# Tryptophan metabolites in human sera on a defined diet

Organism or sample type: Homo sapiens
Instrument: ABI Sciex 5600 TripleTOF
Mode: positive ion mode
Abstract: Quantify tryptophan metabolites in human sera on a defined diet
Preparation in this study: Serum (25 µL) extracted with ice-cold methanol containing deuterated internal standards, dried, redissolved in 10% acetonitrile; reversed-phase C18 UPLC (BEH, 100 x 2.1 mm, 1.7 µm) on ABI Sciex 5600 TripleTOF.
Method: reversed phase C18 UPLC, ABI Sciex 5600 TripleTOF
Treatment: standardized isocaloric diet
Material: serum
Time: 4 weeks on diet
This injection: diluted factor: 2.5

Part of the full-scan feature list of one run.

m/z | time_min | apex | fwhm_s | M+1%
158.133 | 5.71 | 1.0e2 | 44 | -
253.208 | 5.71 | 9.8e1 | 14 | -
142.101 | 5.71 | 9.8e1 | 21 | -
158.097 | 5.71 | 9.1e1 | 53 | -
270.310 | 5.71 | 8.5e1 | 23 | -
101.067 | 5.71 | 7.3e1 | 18 | -
137.977 | 5.71 | 7.3e1 | 23 | -
125.070 | 5.71 | 6.9e1 | 11 | -
118.950 | 5.75 | 6.8e1 | 25 | -
163.089 | 5.75 | 4.6e1 | 14 | -
172.115 | 5.83 | 8.0e1 | 32 | -
159.979 | 5.87 | 4.0e2 | 51 | -
208.965 | 5.87 | 3.7e2 | 28 | -
151.088 | 5.87 | 3.4e2 | 9 | -
311.244 | 5.87 | 3.2e2 | 7 | -
170.101 | 5.87 | 3.1e2 | 14 | -
95.093 | 5.87 | 2.7e2 | 28 | -
128.982 | 5.87 | 2.3e2 | 23 | -
165.078 | 5.87 | 2.3e2 | 14 | -
90.514 | 5.87 | 2.2e2 | 44 | -
121.036 | 5.87 | 2.1e2 | 14 | -
209.103 | 5.87 | 2.0e2 | 18 | -
145.968 | 5.87 | 1.9e2 | 34 | -
172.996 | 5.87 | 1.8e2 | 16 | -
132.078 | 5.87 | 1.6e2 | 30 | -
93.077 | 5.87 | 1.4e2 | 37 | -
115.096 | 5.87 | 1.3e2 | 14 | -
268.134 | 5.87 | 1.0e2 | 28 | -
227.111 | 5.87 | 8.9e1 | 14 | -
163.956 | 5.87 | 7.5e1 | 51 | -
82.020 | 5.87 | 5.7e1 | 99 | -
163.126 | 5.87 | 5.0e1 | 34 | -
149.038 | 5.91 | 5.0e2 | 21 | -
223.121 | 5.91 | 8.7e1 | 25 | -
342.138 | 5.91 | 5.4e1 | 18 | -
79.005 | 5.91 | 4.5e1 | 23 | -
126.981 | 5.94 | 2.6e2 | 18 | -
335.165 | 5.94 | 2.5e2 | 30 | -
146.073 | 5.94 | 2.0e2 | 14 | -
201.030 | 5.94 | 1.8e2 | 14 | -
193.104 | 5.94 | 1.7e2 | 34 | -
96.052 | 5.94 | 1.3e2 | 57 | -
234.117 | 5.94 | 1.2e2 | 37 | -
243.912 | 5.94 | 9.8e1 | 14 | -
237.137 | 5.94 | 9.8e1 | 14 | -
121.112 | 5.94 | 8.5e1 | 34 | -
177.073 | 5.94 | 6.0e1 | 32 | -
84.951 | 5.94 | 5.8e1 | 34 | -
185.135 | 5.98 | 3.1e2 | 14 | -
157.101 | 5.98 | 3.1e2 | 14 | -
283.148 | 5.98 | 3.1e2 | 9 | -
55.011 | 5.98 | 2.6e2 | 44 | -
243.149 | 5.98 | 2.0e2 | 11 | -
111.090 | 5.98 | 1.6e2 | 16 | -
195.104 | 5.98 | 1.3e2 | 18 | -
108.053 | 5.98 | 8.1e1 | 55 | -
273.161 | 5.98 | 7.7e1 | 21 | -
158.170 | 5.98 | 6.9e1 | 34 | -
182.104 | 5.98 | 6.4e1 | 14 | -
102.062 | 5.98 | 5.1e1 | 16 | -
56.015 | 5.98 | 4.6e1 | 53 | -
95.057 | 5.98 | 4.2e1 | 23 | -
197.098 | 6.02 | 4.4e2 | 7 | -
279.126 | 6.02 | 3.0e2 | 18 | -
259.182 | 6.02 | 2.7e2 | 16 | -
234.007 | 6.02 | 2.7e2 | 11 | -
391.332 | 6.02 | 2.6e2 | 21 | -
190.953 | 6.02 | 2.5e2 | 64 | -
193.142 | 6.02 | 2.4e2 | 18 | -
383.342 | 6.02 | 2.3e2 | 11 | -
137.108 | 6.02 | 2.1e2 | 16 | -
97.963 | 6.02 | 2.0e2 | 23 | -
205.107 | 6.02 | 2.0e2 | 28 | -
159.977 | 6.02 | 1.9e2 | 23 | -
181.104 | 6.02 | 1.8e2 | 62 | -
188.075 | 6.02 | 1.7e2 | 18 | -
150.142 | 6.02 | 1.6e2 | 14 | -
251.157 | 6.02 | 1.6e2 | 18 | -
132.973 | 6.02 | 1.5e2 | 18 | -
107.094 | 6.02 | 1.5e2 | 30 | -
130.098 | 6.02 | 1.5e2 | 44 | -
297.167 | 6.02 | 1.4e2 | 23 | -
182.980 | 6.02 | 1.1e2 | 62 | -
221.178 | 6.02 | 1.1e2 | 9 | -
165.107 | 6.02 | 9.7e1 | 46 | -
150.041 | 6.02 | 8.7e1 | 23 | -
143.949 | 6.02 | 6.4e1 | 23 | -
185.114 | 6.02 | 6.1e1 | 23 | -
145.944 | 6.06 | 6.4e2 | 44 | -
212.148 | 6.06 | 3.6e2 | 9 | -
72.942 | 6.06 | 2.3e2 | 57 | -
69.998 | 6.06 | 1.9e2 | 87 | -
255.150 | 6.10 | 5.7e2 | 9 | -
215.149 | 6.10 | 4.7e2 | 12 | -
179.125 | 6.10 | 4.5e2 | 7 | -
151.126 | 6.10 | 4.2e2 | 12 | -
100.965 | 6.10 | 4.0e2 | 21 | -
300.179 | 6.10 | 3.9e2 | 18 | -
341.135 | 6.10 | 3.1e2 | 41 | -
187.080 | 6.10 | 2.6e2 | 28 | -
